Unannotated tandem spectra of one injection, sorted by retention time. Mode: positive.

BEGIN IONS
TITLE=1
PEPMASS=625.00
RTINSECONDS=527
187.1120 68
262.2172 26
282.2218 43
315.1959 29
343.1315 37
357.1669 23
511.2520 70
562.3036 100
562.8044 56
584.3164 30
END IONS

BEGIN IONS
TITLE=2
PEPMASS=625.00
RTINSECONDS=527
187.1121 61
262.2172 36
282.2216 56
343.1323 56
509.2361 36
511.2520 68
562.3033 100
562.8049 57
584.3158 73
584.8184 43
END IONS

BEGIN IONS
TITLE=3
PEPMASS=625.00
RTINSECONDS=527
187.1122 34
262.2173 39
282.2214 53
337.1153 35
343.1316 56
509.2357 34
511.2512 43
562.3029 57
584.3165 100
584.8177 59
END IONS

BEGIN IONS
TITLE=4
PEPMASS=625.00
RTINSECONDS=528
262.2172 33
282.2215 49
337.1145 32
343.1319 54
343.2444 44
389.2657 35
509.2373 30
511.2514 32
584.3154 100
584.8176 63
END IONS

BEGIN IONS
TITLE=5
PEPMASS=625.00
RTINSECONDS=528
262.2170 33
282.2219 49
337.1149 27
343.1317 51
343.2449 53
389.2659 65
509.2363 27
511.2526 34
584.3156 100
584.8177 61
END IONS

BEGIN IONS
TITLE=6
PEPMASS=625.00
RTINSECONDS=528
262.2173 34
282.2221 55
331.2634 36
343.1323 47
343.2452 60
389.2663 100
511.2521 48
584.3163 82
584.8180 49
606.3295 49
END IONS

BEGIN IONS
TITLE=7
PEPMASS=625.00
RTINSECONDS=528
262.2170 28
282.2224 51
331.2638 36
343.1321 33
343.2454 44
389.2667 100
511.2519 60
584.3162 47
606.3292 61
606.8308 38
END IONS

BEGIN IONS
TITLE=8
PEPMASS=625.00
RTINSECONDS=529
262.2177 30
268.2063 31
282.2218 53
331.2639 37
343.1312 30
343.2460 35
389.2667 100
511.2518 78
606.3292 78
606.8320 47
END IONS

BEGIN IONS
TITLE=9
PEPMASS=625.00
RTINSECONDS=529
268.2060 32
282.2219 51
327.1572 29
328.3001 31
331.2635 30
389.2661 83
509.2355 29
511.2515 100
606.3282 79
606.8311 49
END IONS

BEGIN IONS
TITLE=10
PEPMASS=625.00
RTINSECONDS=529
262.2169 26
268.2055 29
282.2218 43
327.1574 42
328.2999 41
389.2657 47
509.2364 27
511.2513 100
606.3290 55
606.8307 34
END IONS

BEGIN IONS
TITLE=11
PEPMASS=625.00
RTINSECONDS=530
262.2172 21
268.2058 25
282.2216 35
327.1569 51
328.3003 47
389.2660 23
511.2514 100
512.2556 24
606.3301 35
606.8312 22
END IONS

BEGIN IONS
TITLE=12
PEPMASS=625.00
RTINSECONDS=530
128.0620 19
143.0857 23
250.2166 17
262.2172 19
268.2064 21
282.2218 28
327.1569 62
328.3003 45
511.2515 100
512.2551 23
END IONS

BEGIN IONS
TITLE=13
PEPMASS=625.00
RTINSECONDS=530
128.0618 21
143.0854 26
250.2167 19
262.2162 18
268.2059 20
282.2217 28
327.1567 71
328.3004 46
511.2515 100
512.2551 23
END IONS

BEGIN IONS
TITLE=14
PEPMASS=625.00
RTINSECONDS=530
128.0620 23
143.0855 27
213.1273 18
262.2172 21
268.2065 20
282.2221 25
327.1572 75
328.3011 46
511.2518 100
512.2552 22
END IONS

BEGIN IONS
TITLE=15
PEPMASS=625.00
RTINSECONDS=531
128.0617 25
143.0860 30
250.2169 21
262.2163 24
268.2061 22
282.2222 28
327.1570 78
328.3029 48
511.2517 100
512.2550 24
END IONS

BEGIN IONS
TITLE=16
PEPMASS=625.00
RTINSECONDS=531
250.1595 30
250.2167 28
262.2163 30
270.2207 30
282.2217 36
327.1570 62
328.3098 53
387.2704 41
403.2453 27
511.2512 100
END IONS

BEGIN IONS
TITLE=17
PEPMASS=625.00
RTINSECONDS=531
250.1599 29
250.2168 25
262.2167 26
282.2224 28
312.3266 31
327.1573 53
328.3146 47
387.2715 54
403.2455 36
511.2519 100
END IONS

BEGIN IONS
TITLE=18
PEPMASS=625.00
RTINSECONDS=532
250.1595 29
261.1853 25
262.2166 26
282.2216 27
312.3266 31
327.1569 56
328.3138 40
387.2713 65
403.2462 41
511.2519 100
END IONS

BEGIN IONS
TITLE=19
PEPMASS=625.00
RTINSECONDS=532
250.1591 28
262.2153 21
282.2218 24
312.3264 25
327.1574 64
328.3149 25
387.2718 59
403.2452 34
511.2516 100
512.2556 23
END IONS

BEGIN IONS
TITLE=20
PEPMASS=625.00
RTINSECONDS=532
128.0619 19
250.1593 25
262.2162 20
327.1570 79
328.3106 20
387.2711 52
403.2454 28
437.2148 24
511.2517 100
512.2545 23
END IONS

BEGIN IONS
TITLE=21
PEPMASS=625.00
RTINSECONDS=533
128.0617 22
250.1591 25
282.2218 20
327.1569 100
333.1472 19
387.2713 43
403.2454 19
437.2150 29
511.2510 98
512.2543 23
END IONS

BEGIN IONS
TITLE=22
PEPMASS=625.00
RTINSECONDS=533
128.0616 23
250.1590 23
282.2213 18
327.1566 100
328.1599 18
333.1468 23
387.2704 27
437.2143 31
511.2513 79
512.2549 18
END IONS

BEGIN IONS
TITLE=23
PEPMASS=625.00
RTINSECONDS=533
128.0619 22
250.1593 20
262.2169 16
282.2214 15
327.1570 100
328.1602 18
333.1469 25
387.2717 15
437.2147 31
511.2516 64
END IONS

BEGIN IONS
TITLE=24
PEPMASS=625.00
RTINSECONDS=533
128.0621 24
250.1590 19
262.2169 15
283.2633 26
327.1569 100
328.1607 18
333.1469 24
335.2196 16
437.2147 31
511.2517 53
END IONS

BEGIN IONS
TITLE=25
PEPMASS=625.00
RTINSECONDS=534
128.0620 22
246.1278 18
250.1590 19
283.2630 54
327.1567 100
328.1604 19
333.1467 22
335.2191 18
437.2145 31
511.2507 50
END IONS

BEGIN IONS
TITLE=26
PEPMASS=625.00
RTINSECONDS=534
128.0618 21
246.1284 27
250.1593 22
283.2631 92
327.1570 100
333.1470 18
335.2198 21
402.3574 18
437.2148 30
511.2517 57
END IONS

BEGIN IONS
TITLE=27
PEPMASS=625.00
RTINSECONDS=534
246.1276 27
250.1591 20
270.3152 20
283.2632 100
284.2646 19
327.1567 79
335.2192 18
402.3579 21
437.2141 24
511.2516 55
END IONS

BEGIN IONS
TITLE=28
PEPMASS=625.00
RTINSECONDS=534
84.9599 21
246.1282 31
250.1596 19
270.3163 73
283.2639 100
284.2654 19
327.1577 75
402.3591 22
437.2164 20
511.2533 60
END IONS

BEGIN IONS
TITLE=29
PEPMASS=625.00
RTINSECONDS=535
246.1280 21
262.2166 13
268.2061 15
270.3157 100
271.3192 19
283.2632 50
306.2056 11
327.1568 29
431.2976 20
511.2520 43
END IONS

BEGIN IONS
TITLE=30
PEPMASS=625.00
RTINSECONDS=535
246.1277 11
268.2061 9
270.3158 100
271.3192 19
283.2633 20
306.2067 8
327.1574 11
431.2975 17
510.2934 9
511.2529 27
END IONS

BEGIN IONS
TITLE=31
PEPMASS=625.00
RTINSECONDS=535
246.1278 7
262.2165 6
268.2057 8
270.3159 100
271.3192 20
283.2634 8
306.2061 7
431.2975 16
510.2931 9
511.2531 19
END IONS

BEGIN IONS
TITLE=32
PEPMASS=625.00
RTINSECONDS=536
262.2164 6
268.2058 8
270.3157 100
271.3192 20
282.2215 5
306.2051 7
327.0777 6
431.2976 16
510.2936 8
511.2531 17
END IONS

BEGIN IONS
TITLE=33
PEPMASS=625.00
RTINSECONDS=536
268.2057 8
270.3158 100
271.3191 19
282.2218 7
327.0781 9
431.2977 16
469.3307 11
510.2945 8
511.2525 17
551.3339 8
END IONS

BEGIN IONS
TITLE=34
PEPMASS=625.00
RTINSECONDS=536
262.2166 9
268.2063 10
270.3160 100
271.3193 20
327.0784 11
431.2977 16
469.3309 31
470.3351 9
511.2527 20
551.3340 23
END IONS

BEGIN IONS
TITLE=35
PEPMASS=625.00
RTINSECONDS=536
270.3155 100
271.3188 20
327.0780 13
431.2972 14
451.3197 12
469.3303 75
470.3341 24
511.2520 25
551.3335 54
552.3369 18
END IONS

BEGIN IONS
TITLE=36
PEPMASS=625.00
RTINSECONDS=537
262.2168 11
270.3158 63
271.3192 12
284.2366 13
451.3194 16
469.3309 100
470.3342 30
511.2512 22
551.3339 71
552.3367 23
END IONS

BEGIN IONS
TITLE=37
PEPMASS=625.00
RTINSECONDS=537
262.2169 10
270.3158 38
284.2369 13
439.2306 9
451.3191 16
469.3308 100
470.3343 30
511.2521 17
551.3339 76
552.3369 23
END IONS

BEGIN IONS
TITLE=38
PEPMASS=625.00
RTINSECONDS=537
262.2169 10
270.3156 27
284.2369 17
439.2300 18
451.3198 16
469.3308 100
470.3342 30
511.2515 17
551.3337 74
552.3368 24
END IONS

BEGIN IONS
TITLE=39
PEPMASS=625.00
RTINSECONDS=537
270.3158 28
284.2373 23
332.3310 13
439.2301 39
451.3195 17
469.3308 100
470.3344 32
511.2510 19
551.3337 73
552.3372 23
END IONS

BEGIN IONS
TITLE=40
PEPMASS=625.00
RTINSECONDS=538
91.0543 39
240.2686 43
270.3154 30
284.2368 32
332.3308 97
439.2299 94
469.3306 100
470.3338 30
475.3239 29
551.3334 70
END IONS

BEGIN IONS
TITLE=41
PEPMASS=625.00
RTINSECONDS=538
91.0544 34
240.2687 44
284.2374 9
332.3311 100
333.3345 24
439.2299 40
440.2342 9
469.3310 19
475.3231 12
551.3336 13
END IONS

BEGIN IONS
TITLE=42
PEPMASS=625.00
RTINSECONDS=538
91.0544 35
240.2686 50
241.2720 9
332.3311 100
333.3342 28
439.2297 25
440.2337 6
469.3307 5
475.3231 7
END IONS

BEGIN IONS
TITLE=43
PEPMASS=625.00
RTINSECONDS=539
91.0545 41
240.2688 57
241.2721 10
284.3316 11
332.3320 100
333.3346 33
439.2300 20
440.2340 4
475.3238 6
END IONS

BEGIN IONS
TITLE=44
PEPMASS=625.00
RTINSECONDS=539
91.0544 44
240.2687 61
241.2722 11
284.3312 25
285.3348 5
327.1563 5
332.3320 100
333.3345 35
439.2301 18
475.3229 4
END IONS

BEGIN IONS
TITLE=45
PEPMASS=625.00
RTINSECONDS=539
91.0543 42
240.2687 58
241.2720 10
284.3311 46
285.3349 10
327.1566 6
332.3320 100
333.3344 34
439.2298 17
END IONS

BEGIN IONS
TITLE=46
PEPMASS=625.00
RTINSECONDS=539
91.0544 36
240.2688 52
241.2721 9
284.3313 72
285.3349 15
327.1568 8
332.3318 100
333.3345 31
439.2302 17
END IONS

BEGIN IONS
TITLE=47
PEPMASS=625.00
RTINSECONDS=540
91.0542 34
128.0620 4
240.2686 45
241.2719 8
284.3312 100
285.3346 21
327.1568 13
332.3312 100
333.3344 26
439.2301 19
END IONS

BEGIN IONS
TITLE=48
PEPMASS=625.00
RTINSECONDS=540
91.0542 22
128.0620 5
240.2686 29
241.2724 5
284.3311 100
285.3346 21
327.1566 18
332.3309 68
333.3342 16
439.2295 18
END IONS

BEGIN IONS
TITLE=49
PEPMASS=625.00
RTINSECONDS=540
91.0543 16
128.0617 8
143.0852 7
240.2687 19
284.3312 100
285.3347 21
327.1567 28
332.3312 46
333.3344 11
439.2299 21
END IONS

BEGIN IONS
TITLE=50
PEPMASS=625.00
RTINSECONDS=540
91.0544 16
128.0621 14
143.0852 11
157.1010 11
240.2688 13
284.3313 100
285.3348 20
327.1566 50
332.3311 33
439.2296 25
END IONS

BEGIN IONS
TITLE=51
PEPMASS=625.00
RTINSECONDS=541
91.0544 17
128.0621 24
143.0854 20
157.1011 18
284.3312 100
285.3344 19
327.1568 88
332.3313 26
439.2303 37
519.3501 17
END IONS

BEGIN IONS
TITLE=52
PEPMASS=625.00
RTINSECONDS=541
98.9844 23
128.0620 25
143.0852 19
157.1007 18
284.3315 68
327.1566 100
328.1599 18
340.2998 26
439.2303 36
519.3501 17
END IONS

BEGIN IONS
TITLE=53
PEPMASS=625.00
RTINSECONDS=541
98.9843 41
128.0620 25
143.0854 20
157.1007 17
284.3312 49
289.1543 26
327.1562 100
328.1597 18
340.2995 34
439.2293 36
END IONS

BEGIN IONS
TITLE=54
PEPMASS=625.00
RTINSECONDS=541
98.9844 68
128.0621 23
143.0854 18
284.3315 37
289.1542 48
296.2948 21
327.1568 100
328.1600 18
340.2998 38
439.2303 37
END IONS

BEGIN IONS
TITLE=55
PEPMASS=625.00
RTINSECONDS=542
80.9736 25
98.9843 100
128.0622 22
284.3308 31
289.1540 78
296.2946 36
327.1566 98
340.2997 42
420.1997 19
439.2298 44
END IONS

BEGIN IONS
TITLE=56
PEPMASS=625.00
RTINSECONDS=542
80.9738 26
98.9843 100
128.0621 14
284.3311 21
289.1541 80
296.2948 43
327.1567 67
340.2998 31
420.1994 15
439.2305 37
END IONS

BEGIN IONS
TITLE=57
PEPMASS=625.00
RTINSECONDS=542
80.9737 25
98.9844 100
250.1588 12
280.2062 12
284.3312 18
289.1543 81
296.2949 53
327.1569 46
340.2998 25
439.2302 37
END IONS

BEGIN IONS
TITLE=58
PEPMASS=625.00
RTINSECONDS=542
80.9739 25
98.9842 100
250.1589 15
284.3314 17
289.1541 78
296.2947 72
327.1565 31
340.2999 20
439.2297 37
563.3755 15
END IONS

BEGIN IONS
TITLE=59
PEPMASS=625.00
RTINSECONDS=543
80.9738 23
98.9843 98
250.1589 21
280.2057 20
289.1543 71
296.2948 100
297.2978 19
327.1576 24
439.2301 44
563.3748 24
END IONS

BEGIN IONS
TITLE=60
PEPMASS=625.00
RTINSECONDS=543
98.9842 65
250.1595 22
280.2058 20
282.2212 18
289.1542 45
296.2950 100
297.2984 19
439.2301 45
501.3323 18
563.3757 29
END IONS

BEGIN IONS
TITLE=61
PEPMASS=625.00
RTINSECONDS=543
98.9843 49
250.1591 25
280.2057 21
282.2214 20
289.1539 32
296.2948 100
367.1529 21
439.2293 55
563.3756 34
605.3865 19
END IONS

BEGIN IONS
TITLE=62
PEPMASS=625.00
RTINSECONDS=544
98.9840 48
250.1597 33
270.2214 29
280.2061 29
296.2371 30
296.2947 100
367.1523 43
439.2302 74
563.3763 37
605.3867 31
END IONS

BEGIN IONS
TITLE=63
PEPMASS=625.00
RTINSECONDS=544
98.9842 38
250.1595 34
262.2164 33
270.2216 42
280.2057 33
296.2373 36
296.2948 79
367.1522 63
439.2307 100
605.3868 45
END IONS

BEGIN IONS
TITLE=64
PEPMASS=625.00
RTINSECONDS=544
98.9841 30
250.1592 34
262.2170 37
270.2216 50
280.2058 32
296.2376 37
296.2950 46
367.1527 80
439.2302 100
605.3857 56
END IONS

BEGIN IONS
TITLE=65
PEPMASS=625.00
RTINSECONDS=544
262.2162 44
270.2210 54
280.2061 39
282.2216 35
296.2368 42
367.1518 98
439.2296 100
523.2504 43
605.3865 80
607.4017 41
END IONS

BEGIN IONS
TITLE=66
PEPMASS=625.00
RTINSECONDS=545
262.2175 41
270.2217 51
280.2064 40
296.2373 44
367.1526 99
439.2312 100
464.2255 50
523.2509 68
605.3860 92
607.4009 56
END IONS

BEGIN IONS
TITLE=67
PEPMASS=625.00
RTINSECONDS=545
128.0618 44
157.1008 60
262.2170 42
270.2213 43
367.1529 93
439.2307 85
464.2253 90
523.2517 93
605.3863 100
607.4005 64
END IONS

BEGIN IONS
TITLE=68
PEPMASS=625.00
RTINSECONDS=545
128.0621 44
143.0855 39
157.1010 56
327.1568 34
367.1527 59
439.2308 61
464.2253 100
523.2515 86
605.3865 83
607.4011 50
END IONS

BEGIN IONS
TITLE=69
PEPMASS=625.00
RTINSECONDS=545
128.0619 47
143.0852 41
157.1007 55
327.1570 39
367.1518 43
439.2311 63
464.2249 100
523.2512 84
605.3861 77
607.3991 38
END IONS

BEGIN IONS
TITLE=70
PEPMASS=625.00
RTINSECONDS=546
128.0618 49
143.0849 44
157.1008 64
280.2039 33
327.1569 49
367.1519 32
439.2305 69
464.2249 100
523.2514 99
605.3861 86
END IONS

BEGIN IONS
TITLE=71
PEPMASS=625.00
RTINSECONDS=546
128.0621 47
129.0693 30
141.0700 28
143.0848 38
157.1013 57
327.1569 52
439.2308 69
464.2253 76
523.2507 100
605.3873 81
END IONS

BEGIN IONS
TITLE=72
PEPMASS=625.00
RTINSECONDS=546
128.0618 45
129.0690 27
141.0698 26
143.0850 37
157.1008 46
327.1571 54
439.2305 68
464.2250 47
523.2513 100
605.3870 72
END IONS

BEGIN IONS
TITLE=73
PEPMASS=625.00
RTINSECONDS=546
128.0619 41
129.0691 25
143.0847 34
157.1009 43
256.2640 33
327.1566 57
439.2311 65
464.2253 28
523.2514 100
605.3864 71
END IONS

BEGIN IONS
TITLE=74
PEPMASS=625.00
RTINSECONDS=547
128.0619 37
143.0850 27
157.1004 36
256.2634 38
282.2209 26
327.1565 54
439.2306 68
523.2507 100
524.2553 25
605.3870 75
END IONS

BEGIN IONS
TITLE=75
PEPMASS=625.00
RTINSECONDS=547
128.0622 36
143.0849 26
157.1011 33
256.2642 45
280.2044 25
282.2213 27
327.1569 54
439.2310 74
523.2515 100
605.3860 78
END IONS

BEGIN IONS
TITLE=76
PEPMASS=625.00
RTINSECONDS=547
128.0624 38
157.1011 30
256.2632 44
280.2055 30
282.2216 33
327.1570 55
415.2095 36
439.2303 90
523.2515 100
605.3862 97
END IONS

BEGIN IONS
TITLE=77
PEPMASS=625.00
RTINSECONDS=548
128.0620 29
256.2631 30
280.2060 29
282.2209 34
327.1570 40
413.1930 35
415.2086 61
439.2306 100
523.2511 76
605.3859 93
END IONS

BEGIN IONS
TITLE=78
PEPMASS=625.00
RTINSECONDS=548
280.2053 28
282.2212 30
300.2686 26
327.1558 27
413.1927 46
415.2082 83
439.2302 100
508.2511 48
523.2511 60
605.3865 84
END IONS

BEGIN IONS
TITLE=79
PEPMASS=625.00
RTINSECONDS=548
280.2070 27
282.2220 29
300.2685 27
342.3161 28
413.1938 58
415.2089 98
439.2304 100
508.2515 95
523.2514 61
605.3861 77
END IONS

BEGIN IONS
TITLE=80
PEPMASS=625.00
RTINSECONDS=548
294.2213 21
300.2683 21
342.3150 31
413.1931 42
415.2088 76
439.2301 78
508.2513 100
509.2548 23
523.2512 54
605.3859 50
END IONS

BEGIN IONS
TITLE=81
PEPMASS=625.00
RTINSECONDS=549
250.1594 17
342.3156 48
401.1935 19
413.1938 31
415.2088 57
439.2310 68
508.2514 100
509.2552 23
523.2511 50
605.3860 37
END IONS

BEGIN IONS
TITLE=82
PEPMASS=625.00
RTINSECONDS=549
250.1596 22
342.3153 70
401.1934 23
413.1929 25
415.2088 43
439.2311 69
508.2513 100
509.2552 23
523.2512 57
605.3869 32
END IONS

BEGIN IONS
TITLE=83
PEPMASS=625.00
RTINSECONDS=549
250.1600 25
326.3419 29
342.3156 100
343.3192 23
401.1944 28
415.2096 29
439.2314 66
508.2520 91
523.2515 58
605.3871 29
END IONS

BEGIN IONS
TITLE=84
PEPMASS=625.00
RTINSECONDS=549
250.1591 19
326.3419 27
342.3155 100
343.3192 23
401.1939 23
439.2303 52
508.2520 53
523.2513 45
525.2677 19
605.3872 21
END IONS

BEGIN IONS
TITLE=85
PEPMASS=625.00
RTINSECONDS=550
250.1600 21
284.2377 19
326.3421 28
342.3155 100
343.3189 23
401.1942 25
439.2301 48
508.2520 30
523.2516 35
525.2665 21
END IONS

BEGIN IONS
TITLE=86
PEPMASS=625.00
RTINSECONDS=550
250.1595 22
283.2636 23
284.2384 23
326.3414 23
342.3164 100
343.3192 24
401.1935 25
439.2311 48
523.2519 30
525.2675 25
END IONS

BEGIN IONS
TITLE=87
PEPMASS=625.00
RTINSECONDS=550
250.1595 23
283.2628 44
284.2373 26
296.2368 24
327.1563 24
342.3160 100
401.1932 24
439.2310 53
525.2673 36
529.2397 23
END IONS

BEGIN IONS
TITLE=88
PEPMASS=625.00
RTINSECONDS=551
210.0875 36
283.2632 78
284.2393 38
327.1566 39
342.3170 100
415.2098 31
439.2320 67
525.2684 49
529.2410 37
552.2785 38
END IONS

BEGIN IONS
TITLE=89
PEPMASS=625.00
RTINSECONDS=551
210.0863 46
283.2629 100
296.2367 40
327.1567 51
342.3170 90
415.2094 46
439.2310 72
525.2673 67
529.2401 50
552.2772 87
END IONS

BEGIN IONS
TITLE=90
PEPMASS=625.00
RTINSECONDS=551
210.0868 36
280.2073 34
283.2634 70
327.1570 33
342.3186 55
415.2093 31
439.2307 51
525.2670 53
529.2401 46
552.2775 100
END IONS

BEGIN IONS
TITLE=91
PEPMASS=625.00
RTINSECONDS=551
210.0867 29
264.2325 27
280.2059 27
283.2632 44
296.2373 27
342.3168 35
439.2311 43
525.2661 43
529.2404 41
552.2774 100
END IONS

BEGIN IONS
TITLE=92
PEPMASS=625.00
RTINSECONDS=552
210.0869 25
280.2064 28
282.2211 25
283.2626 31
439.2321 41
523.2499 25
525.2660 42
529.2407 42
552.2776 100
553.2822 25
END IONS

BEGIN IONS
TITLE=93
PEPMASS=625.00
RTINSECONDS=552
210.0869 31
264.2321 31
280.2055 40
282.2213 32
294.2213 31
439.2313 60
523.2508 38
525.2668 49
529.2407 55
552.2773 100
END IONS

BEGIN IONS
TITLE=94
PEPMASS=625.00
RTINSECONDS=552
264.2326 38
280.2061 47
282.2211 40
294.2215 41
439.2309 97
523.2517 56
525.2668 56
529.2409 74
552.2775 100
611.3039 52
END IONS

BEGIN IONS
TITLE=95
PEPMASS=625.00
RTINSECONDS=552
264.2329 36
280.2061 43
294.2222 36
401.1940 38
439.2300 100
523.2513 56
525.2661 47
529.2411 72
552.2780 56
611.3033 53
END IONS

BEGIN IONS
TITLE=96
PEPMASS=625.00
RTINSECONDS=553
264.2323 38
280.2057 38
282.2224 41
294.2209 34
296.2366 34
439.2304 100
523.2515 53
525.2659 48
529.2409 71
611.3035 62
END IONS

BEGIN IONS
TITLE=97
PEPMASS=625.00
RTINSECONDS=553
264.2324 37
280.2063 36
282.2209 36
413.1929 34
439.2299 100
523.2517 57
525.2665 50
529.2407 71
596.3026 52
611.3035 63
END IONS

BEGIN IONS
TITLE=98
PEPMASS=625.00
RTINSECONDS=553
264.2328 47
276.2325 41
282.2218 48
413.1931 60
439.2299 100
523.2510 83
525.2672 65
529.2410 81
596.3037 91
611.3032 78
END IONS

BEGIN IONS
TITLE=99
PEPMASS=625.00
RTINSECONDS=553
264.2325 46
282.2224 48
296.2371 38
413.1940 79
439.2314 76
523.2514 100
525.2676 64
529.2415 72
596.3043 97
611.3050 78
END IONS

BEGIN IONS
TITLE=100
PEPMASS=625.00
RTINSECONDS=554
201.0475 34
264.2320 40
282.2219 37
413.1932 86
439.2307 45
523.2511 100
525.2669 51
529.2406 52
596.3044 81
611.3039 62
END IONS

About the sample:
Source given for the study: cover crops
Preparation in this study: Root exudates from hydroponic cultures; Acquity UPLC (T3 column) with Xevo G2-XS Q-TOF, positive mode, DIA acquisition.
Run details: setting: hydroponic; method: UPLC T3 column, positive mode, Q-TOF DIA; material: root exudate
Project: CoverCrop RootExudates LCMS/MS DIA
